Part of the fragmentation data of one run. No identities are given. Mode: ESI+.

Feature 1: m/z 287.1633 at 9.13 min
strong (>30%): 83.0491 149.0595 287.1634
medium (5-30%): 137.0959 203.1059 205.1222 227.1426 241.1577 245.1530 269.1532

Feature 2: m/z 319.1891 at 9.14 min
strong (>30%): 301.1787 319.1886
medium (5-30%): 107.0854 109.1010 119.0854 121.1009 135.0803 145.1007 273.1839 283.1683

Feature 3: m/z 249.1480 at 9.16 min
strong (>30%): 119.0853 161.0957 171.1167 175.1115 189.1271 217.1220 231.1375 249.1482
medium (5-30%): 133.1008 147.1165

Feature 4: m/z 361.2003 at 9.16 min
strong (>30%): 343.1897 361.1989
medium (5-30%): 81.0699 93.0697 95.0854 107.0855 123.0803 135.0803 145.1009 329.1733

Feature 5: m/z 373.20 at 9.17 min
strong (>30%): 373.1987
medium (5-30%): 109.0647 119.0853 125.0595 145.1008 159.1164 183.1165 253.1584 327.1949 355.1902

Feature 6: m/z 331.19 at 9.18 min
strong (>30%): 313.1788 331.1879
medium (5-30%): 95.0854 107.0853 121.1008 159.1163 171.1165 271.1683 285.1842 295.1686

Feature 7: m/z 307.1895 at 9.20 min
strong (>30%): 95.0854 109.0647 109.1010 113.0958 119.0853 145.1011 151.0750 155.1063 289.1789 307.1888

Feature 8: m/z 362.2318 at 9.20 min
strong (>30%): 174.0910 192.1015 210.1122 362.2343
medium (5-30%): 91.0540 105.0696 129.0697 175.0751 344.2226
weak (<5%): 88.0392

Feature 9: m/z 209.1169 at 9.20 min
strong (>30%): 209.1167
medium (5-30%): 83.0490 84.9596 111.0438 125.0595 149.0958 153.0544 163.1114 181.1219 191.1061

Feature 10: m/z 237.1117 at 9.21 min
strong (>30%): 195.1012 209.1169
medium (5-30%): 111.0439 153.0544 163.1115 177.1271 181.1218 191.1063 205.1222 237.1105

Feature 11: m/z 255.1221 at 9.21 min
strong (>30%): 209.1168 237.1115
medium (5-30%): 111.0438 153.0543 181.1219 191.1062
weak (<5%): 109.1010 121.1009 181.0494 237.1842

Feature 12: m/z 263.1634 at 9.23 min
strong (>30%): 105.0696 119.0853 145.1008 159.1166 161.0957 173.0958 263.1630
medium (5-30%): 133.1008 157.1010 245.1530

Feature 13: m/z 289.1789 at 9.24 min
strong (>30%): 109.0646 151.0750 271.1685 289.1786
medium (5-30%): 133.1007 145.1011 159.1165 187.1118 229.1579 243.1742

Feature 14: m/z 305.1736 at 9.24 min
strong (>30%): 107.0853 157.1008 245.1526 259.1686 287.1633 305.1731
medium (5-30%): 95.0853 109.1011 159.1165 171.1162

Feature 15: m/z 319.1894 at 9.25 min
strong (>30%): 273.1844 287.1636 301.1788 319.1887
medium (5-30%): 107.0853 119.0854 145.1011 157.1008 159.1167 259.1688

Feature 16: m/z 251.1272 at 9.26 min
strong (>30%): 95.0489 98.9839 109.0646 109.1010 145.1009 173.0957 191.1062 209.1165 233.1531 251.1242

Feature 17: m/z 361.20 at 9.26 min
strong (>30%): 343.1894 361.1986
medium (5-30%): 81.0699 95.0854 107.0854 109.1012 119.0853 133.1010 157.1009 329.1741

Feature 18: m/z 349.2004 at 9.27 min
strong (>30%): 95.0853 107.0854 119.0854 133.1009 159.1166 189.1270 285.1842 303.1938 331.1897 349.1996

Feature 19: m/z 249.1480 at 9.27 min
strong (>30%): 137.0595 175.1111 189.1271 217.1219 231.1370 249.1482
medium (5-30%): 119.0854 133.1009 161.0958 203.1429

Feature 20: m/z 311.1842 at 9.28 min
strong (>30%): 209.1167 237.1114
medium (5-30%): 109.1009 149.0959 153.0544 181.0857 191.1060 219.1369 255.1215 293.1756

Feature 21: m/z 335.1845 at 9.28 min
strong (>30%): 107.0854 109.1010 119.0854 121.1009 145.1010 159.1167 303.1577 317.1739 317.2104 335.1821

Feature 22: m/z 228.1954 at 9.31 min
strong (>30%): 81.0699 83.0855 95.0854 109.1010 175.1479 193.1584
medium (5-30%): 97.1010 119.0854 133.1010 147.1166

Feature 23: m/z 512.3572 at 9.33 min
strong (>30%): 494.3470 512.3582
medium (5-30%): 93.0697 107.0854 159.1169 205.1213 223.1311 241.1435 266.2107 476.3347

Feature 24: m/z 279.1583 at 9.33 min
strong (>30%): 219.1376 279.1584
medium (5-30%): 99.0438 109.0645 145.1010 151.0751 205.1218 247.1322 261.1482 261.1842

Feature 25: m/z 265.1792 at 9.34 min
strong (>30%): 219.1741 229.1583 247.1688
medium (5-30%): 145.1010 159.1166 189.1271 191.1063 201.1635 211.1477 265.1794

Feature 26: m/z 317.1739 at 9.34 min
strong (>30%): 299.1633 317.1730
medium (5-30%): 93.0697 95.0855 107.0855 119.0854 145.1008 257.1532 271.1686 299.1997

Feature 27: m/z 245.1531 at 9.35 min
strong (>30%): 145.1008 157.1012 159.1166 173.0958 201.1632 227.1427 245.1535
medium (5-30%): 185.0958 185.1319 199.1476

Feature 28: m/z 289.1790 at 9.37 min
strong (>30%): 149.0595 229.1584 271.1686 289.1789
medium (5-30%): 109.0646 151.0752 171.1167 189.1271 231.1375 243.1738

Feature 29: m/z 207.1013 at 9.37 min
strong (>30%): 189.0906
medium (5-30%): 105.0697 119.0853 133.1009 147.0801 147.1167 161.0959 207.1010
weak (<5%): 91.0539 123.0802

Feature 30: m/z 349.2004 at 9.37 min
strong (>30%): 95.0854 107.0853 109.1010 119.0854 133.1007 145.1008 159.1166 189.1269 331.1892 349.2034

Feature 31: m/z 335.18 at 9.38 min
strong (>30%): 93.0699 95.0854 107.0854 119.0852 135.0802 149.0960 159.1166 303.1580 317.2107 335.1834

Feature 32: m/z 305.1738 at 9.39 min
strong (>30%): 287.1635 305.1736
medium (5-30%): 95.0854 107.0853 121.1012 157.1010 159.1164 227.1432 245.1529 259.1689

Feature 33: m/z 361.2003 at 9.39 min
strong (>30%): 329.1741 361.1988
medium (5-30%): 81.0700 105.0697 107.0854 133.1012 147.0798 201.0907 283.1686 343.1902

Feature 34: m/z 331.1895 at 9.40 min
strong (>30%): 313.1790 331.1886
medium (5-30%): 95.0853 105.0696 107.0851 119.0850 157.1011 267.1738 271.1687 285.1842

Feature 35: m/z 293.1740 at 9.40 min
strong (>30%): 95.0854 107.0852 109.1010 119.0853 121.1009 145.1006 233.1532 261.1484 275.1636 293.1739

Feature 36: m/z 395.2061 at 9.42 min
strong (>30%): 163.1114 259.1689
medium (5-30%): 83.0492 93.0700 95.0854 107.0852 133.1010 145.1006 173.0807 203.1061

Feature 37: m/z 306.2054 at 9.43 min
strong (>30%): 229.1583
medium (5-30%): 84.0807 95.0489 119.0853 126.0911 133.1009 156.1017 161.0958 187.1114 211.1478

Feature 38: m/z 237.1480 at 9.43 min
strong (>30%): 159.1166 161.1322 177.1271 191.1427 205.1220 219.1377 237.1472
medium (5-30%): 119.0854 131.0853 173.1322

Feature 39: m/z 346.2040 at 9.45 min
strong (>30%): 111.1167 134.0268
medium (5-30%): 88.0215 169.1033 173.1320 244.1363 262.1466 311.1638 329.1742 346.2046

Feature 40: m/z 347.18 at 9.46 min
strong (>30%): 347.1834
medium (5-30%): 107.0853 118.0860 119.0855 133.1008 145.1010 159.1167 315.1581 329.1732 329.2106

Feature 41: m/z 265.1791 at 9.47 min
strong (>30%): 145.1010 247.1688
medium (5-30%): 119.0853 159.1166 191.1064 201.1635 205.1219 219.1380 233.1171 265.1796

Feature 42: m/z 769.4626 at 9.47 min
strong (>30%): 769.4630
medium (5-30%): 691.4305 709.4411
weak (<5%): 93.0696 655.4084 673.4200 691.3152 751.4573

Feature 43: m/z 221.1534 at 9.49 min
strong (>30%): 221.1535
medium (5-30%): 105.0697 119.0855 133.1009 147.0804 147.1165 161.0959 161.1325 189.1274 203.1064

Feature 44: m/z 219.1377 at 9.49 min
strong (>30%): 219.1378
medium (5-30%): 159.1167 177.0908 187.1115 190.0986 204.1143
weak (<5%): 131.0853 188.1194 189.0907 191.1428

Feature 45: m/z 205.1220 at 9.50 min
strong (>30%): 159.1166 205.1219
medium (5-30%): 105.0697 119.0853 131.0853 145.1011 149.0960 163.1116 177.1271 187.1115

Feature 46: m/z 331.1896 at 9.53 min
strong (>30%): 203.1062 331.1890
medium (5-30%): 93.0698 109.1011 119.0854 151.0751 183.1163 271.1687 285.1841 313.1788

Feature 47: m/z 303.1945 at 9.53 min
strong (>30%): 261.1480 303.1944
medium (5-30%): 95.0854 107.0853 119.0854 123.0802 133.1009 151.0752 161.0960 285.1840

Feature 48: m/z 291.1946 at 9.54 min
strong (>30%): 273.1841 291.1944
medium (5-30%): 95.0853 107.0854 119.0853 145.1011 171.1166 187.1479 217.1220 231.1376

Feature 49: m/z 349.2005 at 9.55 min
strong (>30%): 95.0853 107.0853 109.1009 145.1010 149.0959 151.1116 159.1165 303.1945 331.1898 349.1992

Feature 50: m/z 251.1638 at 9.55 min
strong (>30%): 173.1322 219.1377
medium (5-30%): 131.0853 145.1009 191.1426 251.1621
weak (<5%): 107.0854 119.0853

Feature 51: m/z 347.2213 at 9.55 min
strong (>30%): 315.1942 347.2211
medium (5-30%): 95.0852 107.0853 121.1009 161.0959 251.1792 269.1893 315.1583 329.1737

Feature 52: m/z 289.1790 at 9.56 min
strong (>30%): 271.1686 289.1789
medium (5-30%): 145.1009 159.1166 171.1166 173.0961 185.1326 187.1112 229.1582 243.1738

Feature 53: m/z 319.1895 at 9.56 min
strong (>30%): 301.1788 319.1890
medium (5-30%): 107.0854 119.0855 121.1010 157.1012 159.1166 273.1839 287.1633 301.2150

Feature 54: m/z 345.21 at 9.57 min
strong (>30%): 93.0698 101.0595 111.0437 313.1791 327.1949 345.2050
medium (5-30%): 95.0854 129.0543 157.1012 181.1584

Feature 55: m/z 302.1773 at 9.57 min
strong (>30%): 169.1043 215.1098 232.1362
medium (5-30%): 88.0755 127.0574 135.1165 157.1045 186.1308 256.1726 302.1763

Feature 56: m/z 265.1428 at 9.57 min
strong (>30%): 191.1063
medium (5-30%): 145.1010 163.1115 173.0961 205.1221 233.1168 265.1432
weak (<5%): 107.0854 149.0960 247.1692

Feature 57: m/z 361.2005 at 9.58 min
strong (>30%): 361.1989
medium (5-30%): 93.0698 95.0853 107.0853 119.0853 133.1012 159.1167 283.1680 329.1741 343.1882

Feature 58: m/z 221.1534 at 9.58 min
strong (>30%): 221.1533
medium (5-30%): 119.0854 133.1009 147.1166 161.1322 189.1269
weak (<5%): 105.0697 145.1010 151.0750 179.1427

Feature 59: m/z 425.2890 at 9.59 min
strong (>30%): 95.0490 109.1010 155.0700
medium (5-30%): 81.0699 83.0491 93.0697 109.0646 121.1009 159.1165 193.1582

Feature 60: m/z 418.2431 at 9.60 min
strong (>30%): 111.0439 129.0544 147.0650 183.1016 201.1117 401.2172
medium (5-30%): 95.0854 101.0596 255.1586 329.1591

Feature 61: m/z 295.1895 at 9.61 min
strong (>30%): 85.0284 95.0854 107.0852 109.1011 119.0852 175.1115 203.1061 221.1168 263.1631 295.1934

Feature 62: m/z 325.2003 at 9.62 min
strong (>30%): 209.1169 237.1117
medium (5-30%): 153.0545 181.0492 191.1064 219.1013 269.1375 293.1739
weak (<5%): 111.0803 265.1798

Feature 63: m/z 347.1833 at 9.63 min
strong (>30%): 347.1829
medium (5-30%): 95.0854 107.0854 109.1011 119.0854 159.1168 171.1167 315.1580 329.1733 329.2112

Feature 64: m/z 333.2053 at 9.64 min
strong (>30%): 185.0959 315.1941 333.2065
medium (5-30%): 95.0854 107.0853 109.1011 119.0855 135.1165 287.1999 297.1847

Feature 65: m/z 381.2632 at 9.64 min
strong (>30%): 81.0699 91.0541 93.0697 95.0854 105.0697 107.0853 119.0852 121.1010 147.1165
medium (5-30%): 79.0542

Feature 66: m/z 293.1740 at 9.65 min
strong (>30%): 95.0855 109.1011 121.1010 145.1010 215.1430 219.1376 233.1532 261.1481 275.1642 293.1740

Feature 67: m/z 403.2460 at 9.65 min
strong (>30%): 133.1009 230.1858 403.2469
medium (5-30%): 81.0699 93.0698 95.0852 105.0698 107.0853 119.0853 121.1010

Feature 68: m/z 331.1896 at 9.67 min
strong (>30%): 111.0438 313.1790 331.1892
medium (5-30%): 107.0854 129.0544 143.0701 267.1738 271.1689 285.1842 299.1629

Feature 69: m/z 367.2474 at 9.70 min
strong (>30%): 109.1011
medium (5-30%): 81.0700 83.0491 85.1012 95.0855 107.0853 121.1009 133.1009 181.0857 193.1585

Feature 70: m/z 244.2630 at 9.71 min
strong (>30%): 226.2527
medium (5-30%): 83.0855 97.1011 244.2630

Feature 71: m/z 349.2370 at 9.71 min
strong (>30%): 119.0854 133.1010 159.1167 173.1322 215.1793 229.1947 233.1168 239.1789 257.1894 349.2372

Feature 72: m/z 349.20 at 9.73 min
strong (>30%): 349.1989
medium (5-30%): 107.0853 109.1010 119.0853 121.1009 145.1010 159.1164 215.1790 233.1170 331.1897

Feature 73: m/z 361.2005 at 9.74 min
strong (>30%): 95.0853 107.0854 329.1740 343.1891 361.1984
medium (5-30%): 81.0699 93.0698 133.1011 135.0800 177.0907

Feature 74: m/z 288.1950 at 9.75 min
strong (>30%): 125.0959 146.0962 200.1430 218.1537
medium (5-30%): 106.0650 162.1275 164.1067 172.1117 232.1692 288.1950

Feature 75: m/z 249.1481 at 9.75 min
strong (>30%): 119.0853 189.1269 217.1223 231.1371 249.1484
medium (5-30%): 121.1011 133.1009 147.1168 171.1162 175.1116

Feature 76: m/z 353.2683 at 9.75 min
strong (>30%): 85.1011 317.2465
medium (5-30%): 95.0854 105.0698 119.0854 159.1168 173.1322 185.1322 287.2364 299.2361

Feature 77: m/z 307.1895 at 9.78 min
strong (>30%): 95.0854 97.0647 113.0959 155.1064 261.1845 275.1636 289.1791 307.1891
medium (5-30%): 107.0853 159.1166

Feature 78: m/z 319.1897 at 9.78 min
strong (>30%): 95.0853 107.0853 109.1010 133.1009 145.1010 159.1166 287.1633 301.1794 301.2167 319.1891

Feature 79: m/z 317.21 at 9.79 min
strong (>30%): 299.1996 317.2101
medium (5-30%): 81.0698 95.0853 107.0855 121.1009 145.1010 169.1029 170.1078 299.1632

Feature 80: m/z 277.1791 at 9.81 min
strong (>30%): 107.0854 121.1010 133.1010 145.1009 157.1010 235.1686 245.1532 259.1681 277.1790
medium (5-30%): 159.1167

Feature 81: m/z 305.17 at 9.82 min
strong (>30%): 95.0854 107.0854 109.0646 119.0854 149.1324 159.1165 245.1531 287.1634 287.1997 305.1733

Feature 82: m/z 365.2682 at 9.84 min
strong (>30%): 81.0699 95.0854 97.1010 109.1010 119.0853 121.1011 131.0852 159.1167 161.1322 173.1323

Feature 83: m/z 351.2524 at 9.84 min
strong (>30%): 95.0854 105.0697 107.0854 119.0853 121.1010 133.1009 161.1322 241.1947 259.2049 351.2521

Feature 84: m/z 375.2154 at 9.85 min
strong (>30%): 81.0698 95.0854 107.0854 109.1011 119.0852 121.1010 133.1008 145.1010 357.2037 375.2124

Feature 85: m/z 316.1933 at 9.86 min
strong (>30%): 169.1043 215.1098 232.1362
medium (5-30%): 102.0911 127.0573 135.1165 157.1043 186.1308 270.1879
weak (<5%): 113.0417

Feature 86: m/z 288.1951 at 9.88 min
strong (>30%): 167.1427
medium (5-30%): 125.0958 185.1532 200.1429 204.1015 218.1537 242.1898 260.2002
weak (<5%): 149.1322 214.1585

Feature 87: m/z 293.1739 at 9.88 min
strong (>30%): 209.1169 237.1117
medium (5-30%): 111.0438 153.0544 181.0492 191.1062 195.1012 219.1013 261.1480 293.1735

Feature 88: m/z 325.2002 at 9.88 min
strong (>30%): 209.1169 237.1118
medium (5-30%): 153.0543 181.0492 191.1064 219.1013 269.1370 293.1743
weak (<5%): 111.0439 265.1800

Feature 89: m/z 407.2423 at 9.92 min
strong (>30%): 95.0854 107.0853 109.0646 109.1011 119.0854 145.1008 301.1791 329.2096 357.2061
medium (5-30%): 105.0697

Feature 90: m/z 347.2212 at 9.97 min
strong (>30%): 93.0698 95.0854 105.0699 107.0855 119.0853 133.1009 145.1010 159.1168 173.0961 347.2209

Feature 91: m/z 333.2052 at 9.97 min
strong (>30%): 333.2076
medium (5-30%): 95.0853 105.0698 107.0854 109.0646 109.1010 119.0853 145.1009 301.1791 315.1948

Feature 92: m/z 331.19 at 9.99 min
strong (>30%): 107.0854 119.0853 221.1528 299.1636 313.1790 331.1889
medium (5-30%): 81.0698 95.0854 109.1012 285.1842

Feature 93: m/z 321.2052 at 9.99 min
strong (>30%): 219.1378 321.2057
medium (5-30%): 89.0597 95.0853 107.0854 109.1010 121.1009 145.1008 191.1428 289.1801

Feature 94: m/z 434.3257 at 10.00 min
strong (>30%): 112.1119 434.3259
medium (5-30%): 416.3152
weak (<5%): 93.0697 398.3046

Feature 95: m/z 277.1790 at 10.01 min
strong (>30%): 147.0438 165.0544 221.1170
medium (5-30%): 203.1062 259.1686 277.1792
weak (<5%): 131.0854 217.1581 245.1534

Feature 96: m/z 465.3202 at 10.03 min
strong (>30%): 81.0698 83.0491 93.0698 95.0853 107.0853 109.1010 125.0595 133.1008 135.1163 285.2419

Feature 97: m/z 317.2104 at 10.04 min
strong (>30%): 299.1997 317.2103
medium (5-30%): 81.0700 95.0854 107.0855 109.0647 109.1011 133.1009 145.1009 271.2050

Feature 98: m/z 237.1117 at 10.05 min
strong (>30%): 209.1169
medium (5-30%): 83.0493 111.0439 125.0596 153.0545 163.1116 181.0494 181.1221 191.1064 237.1103

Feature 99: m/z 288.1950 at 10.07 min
strong (>30%): 167.1428
medium (5-30%): 98.0599 109.1010 122.0598 125.0960 149.1321 214.1578 260.2001 288.1980
weak (<5%): 185.1538

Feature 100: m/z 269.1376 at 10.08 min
strong (>30%): 209.1169 237.1118
medium (5-30%): 111.0439 115.0389 153.0544 181.0492 191.1064
weak (<5%): 95.0852 181.1221 213.1108

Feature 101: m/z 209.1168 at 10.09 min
strong (>30%): 191.1063 209.1166
medium (5-30%): 93.0699 111.0439 121.1012 125.0595 149.0959 153.0545 163.1115 181.1219

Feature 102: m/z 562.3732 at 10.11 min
strong (>30%): 104.1068 562.3734
medium (5-30%): 132.1017 178.1069
weak (<5%): 86.0964

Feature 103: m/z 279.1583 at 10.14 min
strong (>30%): 149.0231 219.1379 247.1689
medium (5-30%): 109.1010 145.1008 159.1167 163.1115 219.1733 229.1582 261.1848

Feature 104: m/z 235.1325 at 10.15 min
strong (>30%): 217.1220 235.1325
medium (5-30%): 95.0854 119.0854 133.0646 133.1010 175.0752 175.1114 175.1478 179.0698

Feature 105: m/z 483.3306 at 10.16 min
strong (>30%): 83.0491 95.0854 107.0854 121.1010 125.0595 133.1009 135.1166 143.0700 447.3056 465.3202

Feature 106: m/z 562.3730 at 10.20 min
strong (>30%): 104.1068 562.3737
medium (5-30%): 132.1017
weak (<5%): 86.0963

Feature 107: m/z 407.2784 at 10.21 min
strong (>30%): 83.0491 95.0490 109.1010 193.1583
medium (5-30%): 81.0699 93.0697 121.1010 123.1166 151.1115 159.1166

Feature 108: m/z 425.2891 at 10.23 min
strong (>30%): 81.0699 83.0491 95.0491 95.0854 109.1010 121.1010 155.0699 159.1166 321.2052 389.2682

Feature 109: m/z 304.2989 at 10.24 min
strong (>30%): 91.0540 304.2987
medium (5-30%): 212.2368

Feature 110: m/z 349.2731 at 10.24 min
strong (>30%): 81.0699 93.0697 95.0853 107.0852 109.1011 119.0853 121.1008 133.1010 145.1010 317.1734

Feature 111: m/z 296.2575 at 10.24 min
strong (>30%): 81.0699 121.1010 141.1271 183.1377 279.2310
medium (5-30%): 95.0854 123.1166 139.1115 261.2208 296.2571

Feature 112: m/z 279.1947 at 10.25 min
strong (>30%): 219.1740 247.1688
medium (5-30%): 81.0699 95.0854 145.1009 159.1165 189.1267 201.1634 229.1583 279.1952

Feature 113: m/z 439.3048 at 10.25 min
strong (>30%): 81.0699 95.0490 107.0854 109.1011 159.1168 169.0856
medium (5-30%): 93.0698 109.0647 121.1013 133.1011

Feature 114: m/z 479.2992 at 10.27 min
strong (>30%): 83.0491 109.1010 145.1008 193.1582
medium (5-30%): 81.0699 93.0697 107.0853 151.1114 159.1165 479.3001

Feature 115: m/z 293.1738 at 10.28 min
strong (>30%): 149.0230 219.1377
medium (5-30%): 81.0698 85.0647 95.0853 121.0646 177.0908 261.1480 275.1998 293.1752

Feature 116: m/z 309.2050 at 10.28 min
strong (>30%): 85.0283 115.0387 221.1169
medium (5-30%): 87.0439 161.0957 175.1114 193.1218 203.1061 253.1427 309.2057

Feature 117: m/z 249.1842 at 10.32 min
strong (>30%): 193.1220 249.1844
medium (5-30%): 95.0855 119.0853 133.1010 137.0595 147.1165 175.1115 189.1269 231.1741

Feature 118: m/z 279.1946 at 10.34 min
strong (>30%): 247.1688
medium (5-30%): 107.0854 111.0803 145.1009 159.1166 191.1061 201.1634 205.1226 219.1741 279.1951
